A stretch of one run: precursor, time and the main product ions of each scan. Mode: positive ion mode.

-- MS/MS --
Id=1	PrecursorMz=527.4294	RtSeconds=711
#m/z	Abund [%]
527.430	100
525.408	7
271.121	5
423.239	5
255.123	4
525.290	4
320.958	4
251.197	4
299.082	4
525.318	4
481.025	4
177.053	3
485.357	3
195.146	3

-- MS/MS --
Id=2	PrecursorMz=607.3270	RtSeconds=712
#m/z	Abund [%]
607.331	100
561.290	49
461.234	33
562.291	32
449.230	23
446.206	19
447.215	19
460.240	19
450.239	13
605.477	13
433.244	11
391.192	11
349.145	10
432.190	10

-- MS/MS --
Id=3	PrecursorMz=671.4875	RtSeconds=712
#m/z	Abund [%]
671.488	100
333.205	21
668.460	14
669.454	8
389.229	6
411.102	6
668.763	5
334.200	5
349.142	4
667.452	4
669.342	4
448.076	4
311.257	4
387.243	4

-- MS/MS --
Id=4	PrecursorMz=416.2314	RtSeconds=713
#m/z	Abund [%]
286.126	100
109.100	57
335.160	31
261.223	29
111.110	27
133.102	27
215.021	26
181.023	24
313.027	24
288.122	23
312.031	23
259.086	22
209.004	22
279.084	21

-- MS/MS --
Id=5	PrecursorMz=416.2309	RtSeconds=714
#m/z	Abund [%]
173.132	100
151.076	93
151.005	59
261.225	58
332.154	58
243.059	56
121.101	55
123.044	54
131.084	53
389.086	50
156.993	48
191.109	48
149.026	48
225.045	48

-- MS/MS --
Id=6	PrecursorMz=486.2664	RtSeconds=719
#m/z	Abund [%]
483.401	100
359.145	71
310.099	66
335.156	52
358.143	49
323.109	46
358.654	45
286.124	44
127.042	38
109.102	36
330.117	33
484.408	31
171.014	29
332.155	27

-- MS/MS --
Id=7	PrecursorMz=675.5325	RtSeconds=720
#m/z	Abund [%]
675.533	100
672.491	22
673.507	17
552.506	13
349.136	6
671.496	5
97.066	5
576.286	5
181.127	4
85.030	4
553.500	3
448.223	3
577.289	3
298.277	3

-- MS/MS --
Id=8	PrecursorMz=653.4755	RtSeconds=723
#m/z	Abund [%]
653.477	100
317.210	12
651.460	9
337.274	7
373.234	7
338.273	5
327.149	3
374.241	3
125.019	2
635.456	2
613.484	2
335.261	2
237.112	2
650.468	2

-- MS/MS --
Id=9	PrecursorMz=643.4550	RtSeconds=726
#m/z	Abund [%]
643.455	100
331.185	19
387.217	15
640.446	7
313.277	6
517.384	5
335.217	4
641.446	4
545.411	3
640.569	3
332.189	3
352.197	3
123.041	3
391.241	3

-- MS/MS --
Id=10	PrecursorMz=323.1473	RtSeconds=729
#m/z	Abund [%]
323.146	100
281.082	65
183.083	39
239.068	39
241.050	36
297.122	34
255.066	30
285.114	28
281.112	27
213.057	24
211.077	20
225.089	20
241.089	20
219.136	19

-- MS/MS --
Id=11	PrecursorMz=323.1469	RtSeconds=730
#m/z	Abund [%]
323.146	100
281.078	48
213.055	29
239.070	25
271.097	24
321.168	23
282.080	19
321.265	16
241.090	15
203.029	15
241.045	14
255.062	14
311.126	14
200.049	14

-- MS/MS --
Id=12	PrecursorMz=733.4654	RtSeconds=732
#m/z	Abund [%]
589.447	100
590.449	51
137.061	39
277.180	39
731.562	28
249.184	23
607.458	15
591.445	14
313.272	14
161.096	8
177.123	8
278.181	7
183.042	7
608.457	7

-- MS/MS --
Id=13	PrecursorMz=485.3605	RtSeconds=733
#m/z	Abund [%]
485.363	100
441.337	14
483.268	13
123.045	8
483.372	7
195.099	6
181.084	6
113.040	6
219.068	5
353.186	5
452.996	5
118.958	4
139.080	4
206.955	4

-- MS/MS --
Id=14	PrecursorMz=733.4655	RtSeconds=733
#m/z	Abund [%]
589.450	100
277.179	66
590.448	41
137.059	36
607.454	22
731.573	19
591.455	13
278.181	13
249.183	12
608.466	12
351.217	11
325.125	10
203.178	8
313.275	7

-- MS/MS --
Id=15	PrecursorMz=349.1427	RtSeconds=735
#m/z	Abund [%]
349.145	100
347.175	8
117.057	8
260.135	8
210.128	7
251.089	7
223.097	7
123.042	7
179.069	7
195.100	7
207.066	6
228.100	6
266.961	6
193.084	6

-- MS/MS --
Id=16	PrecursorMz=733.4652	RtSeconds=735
#m/z	Abund [%]
589.447	100
590.452	56
277.182	51
137.061	45
607.462	29
313.276	21
731.547	21
351.219	14
249.188	13
231.172	12
250.184	11
591.459	10
83.087	9
608.457	9

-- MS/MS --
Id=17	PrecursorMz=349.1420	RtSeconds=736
#m/z	Abund [%]
349.143	100
198.858	14
221.119	11
153.040	11
347.105	10
147.099	10
179.034	9
251.087	9
251.140	8
347.262	8
227.068	8
291.154	7
347.217	7
277.164	7

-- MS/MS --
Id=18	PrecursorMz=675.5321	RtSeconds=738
#m/z	Abund [%]
675.532	100
673.505	30
657.521	12
552.503	11
658.518	10
479.350	7
333.204	7
453.306	7
181.083	6
349.138	5
672.540	5
280.263	5
553.510	4
335.220	4

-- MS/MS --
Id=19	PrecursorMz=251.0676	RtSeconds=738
#m/z	Abund [%]
123.042	100
196.074	69
193.083	66
200.825	61
251.070	56
191.106	39
195.066	38
121.103	37
194.102	37

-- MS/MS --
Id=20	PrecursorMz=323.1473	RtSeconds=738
#m/z	Abund [%]
323.149	100
297.110	22
255.066	21
282.084	19
241.049	18
239.069	18
281.081	16
299.086	12
253.084	12
311.125	12
211.075	11
155.087	11
285.105	11
201.052	10

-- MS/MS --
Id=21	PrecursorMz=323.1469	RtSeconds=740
#m/z	Abund [%]
323.147	100
281.074	46
255.063	23
285.108	15
241.051	14
253.087	13
261.899	13
239.067	11
241.085	11
254.087	11
230.872	11
211.071	10
297.106	10
243.104	9

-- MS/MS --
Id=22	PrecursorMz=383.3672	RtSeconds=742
#m/z	Abund [%]
313.143	100
383.367	32
381.189	23
257.074	21
123.040	21
314.145	20
195.103	12
381.152	12
125.018	10
181.089	10
137.055	9
321.159	8
93.071	8
271.097	8

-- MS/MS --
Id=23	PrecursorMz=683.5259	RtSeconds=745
#m/z	Abund [%]
331.263	100
683.529	97
179.142	75
481.364	26
332.269	24
109.103	17
121.100	15
149.098	14
681.313	14
335.254	13
482.369	13
161.094	13
405.296	11
165.164	11

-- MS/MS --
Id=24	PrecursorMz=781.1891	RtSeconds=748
#m/z	Abund [%]
781.185	100
777.552	25
778.556	15
779.475	13
779.557	12
355.069	9
224.068	8
356.072	6
371.107	5
777.492	5
300.064	5
357.065	5
281.054	5
653.483	5

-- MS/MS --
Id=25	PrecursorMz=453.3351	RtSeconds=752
#m/z	Abund [%]
453.333	100
187.038	61
451.262	21
451.214	17
123.041	15
451.320	15
209.082	11
287.912	8
436.376	8
193.081	8
200.988	7
149.056	7
188.043	7
211.097	6

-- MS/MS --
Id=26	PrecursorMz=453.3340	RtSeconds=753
#m/z	Abund [%]
453.335	100
187.038	57
188.041	10
237.124	6
451.263	5
284.114	5
151.074	4
123.037	4
451.220	4
193.083	4
325.167	4
450.412	3
309.090	3
398.248	3

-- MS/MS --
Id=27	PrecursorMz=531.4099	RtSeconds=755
#m/z	Abund [%]
531.414	100
105.001	89
529.459	71
262.252	64
345.215	37
516.475	34
273.192	27
529.264	22
263.259	22
274.197	21
292.206	20
123.043	19
135.115	18
291.196	16

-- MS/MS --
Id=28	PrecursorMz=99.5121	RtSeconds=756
#m/z	Abund [%]
97.010	100
98.008	59
88.004	43
89.003	34
84.996	10
78.998	9
93.002	8

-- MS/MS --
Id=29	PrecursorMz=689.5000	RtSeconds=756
#m/z	Abund [%]
689.495	100
687.570	13
686.443	9
603.386	9
686.566	6
214.158	5
687.385	5
686.339	4
123.043	4
687.437	4
241.042	4
687.305	4
138.063	4
409.775	3

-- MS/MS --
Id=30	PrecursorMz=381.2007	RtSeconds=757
#m/z	Abund [%]
313.146	100
271.096	21
257.084	18
381.199	18
379.175	13
123.080	12
314.147	10
245.087	9
215.038	7
325.147	7
201.056	7
233.120	7
258.084	7
183.065	7

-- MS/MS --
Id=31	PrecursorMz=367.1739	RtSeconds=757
#m/z	Abund [%]
367.173	100
365.196	68
365.157	49
123.041	44
237.109	34
180.073	25
183.071	22
179.067	22
224.107	20
77.038	18
181.047	17
274.981	17
167.008	17
137.022	16

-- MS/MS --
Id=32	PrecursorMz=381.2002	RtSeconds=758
#m/z	Abund [%]
313.145	100
257.079	26
271.099	22
314.153	21
379.180	20
123.042	19
379.207	14
315.148	10
379.239	9
209.082	9
193.078	8
173.060	8
272.115	7
243.064	7

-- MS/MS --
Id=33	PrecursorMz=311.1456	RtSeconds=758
#m/z	Abund [%]
311.149	100
309.128	32
241.086	22
215.036	18
309.158	17
297.116	17
137.057	16
294.221	13
115.967	13
150.090	13
237.096	13
99.082	13
121.066	13
235.132	13

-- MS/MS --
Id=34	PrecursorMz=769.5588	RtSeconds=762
#m/z	Abund [%]
769.558	100
649.454	17
705.501	15
767.581	12
751.541	12
238.115	11
291.156	11
766.507	10
311.152	9
643.524	9
125.135	9
147.118	9
179.002	9
124.121	9

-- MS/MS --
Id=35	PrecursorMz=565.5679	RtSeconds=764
#m/z	Abund [%]
282.279	100
310.310	93
565.571	77
311.315	36
299.305	21
309.328	18
281.295	16
283.285	16
327.338	14
563.299	13
328.340	8
226.954	5
185.036	5
283.257	4

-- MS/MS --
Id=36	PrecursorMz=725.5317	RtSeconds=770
#m/z	Abund [%]
725.536	100
707.523	45
708.521	22
723.495	19
371.258	14
148.997	13
686.447	9
427.284	8
587.551	8
597.477	7
685.434	7
117.958	6
599.509	6
709.528	6

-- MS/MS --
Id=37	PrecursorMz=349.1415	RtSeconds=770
#m/z	Abund [%]
349.143	100
347.184	11
125.024	9
235.096	9
140.904	8
331.186	8
263.122	7
227.075	6
211.071	5
253.076	5
90.975	5
287.040	5
277.143	5
110.103	4

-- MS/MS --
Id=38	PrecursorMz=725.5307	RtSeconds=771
#m/z	Abund [%]
725.534	100
707.528	29
708.524	17
427.275	15
148.997	15
685.435	14
371.254	10
723.504	10
600.501	7
722.486	7
116.068	6
377.264	6
179.068	5
709.492	5

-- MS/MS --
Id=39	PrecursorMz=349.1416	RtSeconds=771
#m/z	Abund [%]
349.144	100
347.183	8
347.141	8
347.254	8
179.075	6
277.179	6
338.262	5
123.044	5
235.089	4
292.130	4
145.098	4
223.091	4
290.152	4
269.053	4

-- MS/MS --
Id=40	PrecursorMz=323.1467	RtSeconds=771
#m/z	Abund [%]
323.146	100
281.078	22
213.053	17
321.184	11
297.115	9
299.092	9
239.071	8
253.098	6
240.084	6
185.064	6
256.124	6
259.097	5
255.067	5
253.045	5

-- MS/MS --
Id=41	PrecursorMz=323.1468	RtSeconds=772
#m/z	Abund [%]
323.150	100
281.080	42
241.054	20
271.100	17
297.114	15
225.093	13
251.091	11
213.055	11
285.116	11
211.075	10
193.086	10
255.065	9
239.071	8
201.095	8

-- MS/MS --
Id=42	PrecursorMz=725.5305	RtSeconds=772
#m/z	Abund [%]
725.530	100
599.504	60
723.500	52
148.998	39
597.495	37
722.498	34
685.435	31
587.554	28
135.116	27
495.408	26
705.570	22
123.039	19
686.443	17
723.358	17

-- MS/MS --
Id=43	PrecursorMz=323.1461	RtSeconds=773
#m/z	Abund [%]
323.148	100
297.111	26
281.083	19
239.073	17
241.050	13
321.133	10
183.084	9
215.893	9
285.113	9
223.091	8
271.093	8
311.121	8
321.234	7
114.093	7

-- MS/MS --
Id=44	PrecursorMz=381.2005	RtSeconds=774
#m/z	Abund [%]
313.146	100
209.080	21
257.086	17
295.153	14
123.041	14
379.180	13
379.257	12
215.067	10
297.111	10
125.020	10
321.167	10
314.147	10
215.034	9
271.091	9

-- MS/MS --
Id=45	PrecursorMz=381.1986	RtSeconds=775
#m/z	Abund [%]
313.147	100
381.200	50
257.083	17
123.044	16
379.169	16
314.141	12
209.084	11
235.130	11
215.032	10
193.085	10
271.092	10
325.144	9
379.205	8
223.095	8

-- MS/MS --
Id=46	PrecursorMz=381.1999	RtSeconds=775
#m/z	Abund [%]
313.144	100
381.199	32
257.083	16
314.147	14
379.171	14
379.238	12
379.213	9
241.057	9
201.054	9
80.024	8
271.092	8
333.212	8
258.087	8
80.946	7

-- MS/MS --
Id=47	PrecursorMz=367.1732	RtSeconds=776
#m/z	Abund [%]
365.170	100
367.171	91
137.060	88
83.085	65
121.066	39
277.135	38
111.011	36
193.081	33
125.020	29
237.109	29
305.188	29
264.125	26
150.066	25
279.116	25

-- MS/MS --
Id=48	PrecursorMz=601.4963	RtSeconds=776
#m/z	Abund [%]
601.498	100
599.492	10
599.335	9
599.529	9
598.328	6
165.087	4
117.092	3
259.092	3
235.131	3
197.082	3
157.104	3
256.968	3
211.096	3
599.300	3

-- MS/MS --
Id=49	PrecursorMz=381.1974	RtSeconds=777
#m/z	Abund [%]
313.143	100
314.149	42
257.082	29
137.057	23
209.081	22
237.114	18
195.100	17
379.210	15
379.166	14
379.248	12
123.040	11
193.082	11
181.083	11
269.075	11

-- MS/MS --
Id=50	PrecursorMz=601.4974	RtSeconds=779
#m/z	Abund [%]
601.493	100
599.521	15
229.081	10
598.302	10
599.326	10
197.076	9
599.457	9
599.563	8
545.485	7
250.033	6
506.227	6
109.062	6
84.081	5
325.116	5

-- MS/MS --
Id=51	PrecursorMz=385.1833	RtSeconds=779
#m/z	Abund [%]
385.183	100
137.058	33
315.154	32
123.041	30
383.176	29
295.148	22
223.097	19
237.109	16
255.125	14
309.135	13
343.069	12
251.128	12
311.138	12
293.136	10

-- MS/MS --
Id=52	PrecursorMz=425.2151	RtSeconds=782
#m/z	Abund [%]
425.220	100
423.209	63
177.087	43
123.041	38
237.116	35
223.100	23
181.086	21
423.279	20
141.018	19
90.977	19
137.055	19
235.137	18
193.121	17
165.093	17

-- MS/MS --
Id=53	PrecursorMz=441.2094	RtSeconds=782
#m/z	Abund [%]
441.212	100
439.200	54
209.078	29
439.168	29
123.039	27
311.154	27
295.142	24
383.165	18
267.124	17
153.041	16
279.119	16
334.117	16
168.002	15
226.897	15

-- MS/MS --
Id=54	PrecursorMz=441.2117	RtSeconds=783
#m/z	Abund [%]
441.209	100
439.229	41
123.042	29
439.186	21
311.143	17
193.088	16
403.187	15
80.021	14
285.136	14
235.135	13
381.222	12
327.218	11
309.140	11
194.099	11

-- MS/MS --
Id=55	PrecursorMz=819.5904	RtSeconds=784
#m/z	Abund [%]
819.589	100
817.514	69
655.545	67
817.574	32
591.497	30
656.548	27
817.632	21
187.038	17
815.565	14
356.072	13
816.566	13
815.619	11
353.261	10
592.502	10

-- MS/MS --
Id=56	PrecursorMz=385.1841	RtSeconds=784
#m/z	Abund [%]
385.182	100
383.166	68
383.206	50
137.059	28
123.039	28
327.149	25
251.089	22
179.071	21
315.149	21
295.150	19
253.098	19
311.139	18
237.107	18
197.121	17

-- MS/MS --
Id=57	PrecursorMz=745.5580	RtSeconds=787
#m/z	Abund [%]
745.559	100
743.460	70
743.561	26
119.088	23
489.316	19
742.000	19
742.584	18
197.080	17
135.118	14
369.241	14
471.302	14
727.564	12
423.198	11
617.458	10

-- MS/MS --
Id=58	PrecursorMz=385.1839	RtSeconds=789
#m/z	Abund [%]
385.182	100
383.169	77
383.207	49
137.058	42
255.111	30
313.070	28
323.192	25
237.103	24
179.071	23
169.047	22
158.020	21
383.248	21
139.069	21
325.150	18

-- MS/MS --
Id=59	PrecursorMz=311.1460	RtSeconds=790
#m/z	Abund [%]
311.143	100
309.132	30
309.165	19
251.119	17
123.040	13
237.110	10
169.043	9
193.077	9
271.094	9
208.099	9
138.065	8
181.080	7
137.058	6
215.041	6

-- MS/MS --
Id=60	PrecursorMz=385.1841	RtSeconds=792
#m/z	Abund [%]
385.185	100
123.042	52
383.186	39
137.054	37
255.119	37
181.084	33
153.048	25
310.129	22
183.054	22
315.146	20
121.060	20
253.114	19
138.051	18
253.140	15

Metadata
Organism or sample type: Citrus sinensis
Acquired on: maXis 4G
Preparation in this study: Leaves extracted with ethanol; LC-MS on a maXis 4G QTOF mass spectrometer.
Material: leaf
Extract: ethanol
Method: maXis 4G LC-MS
Data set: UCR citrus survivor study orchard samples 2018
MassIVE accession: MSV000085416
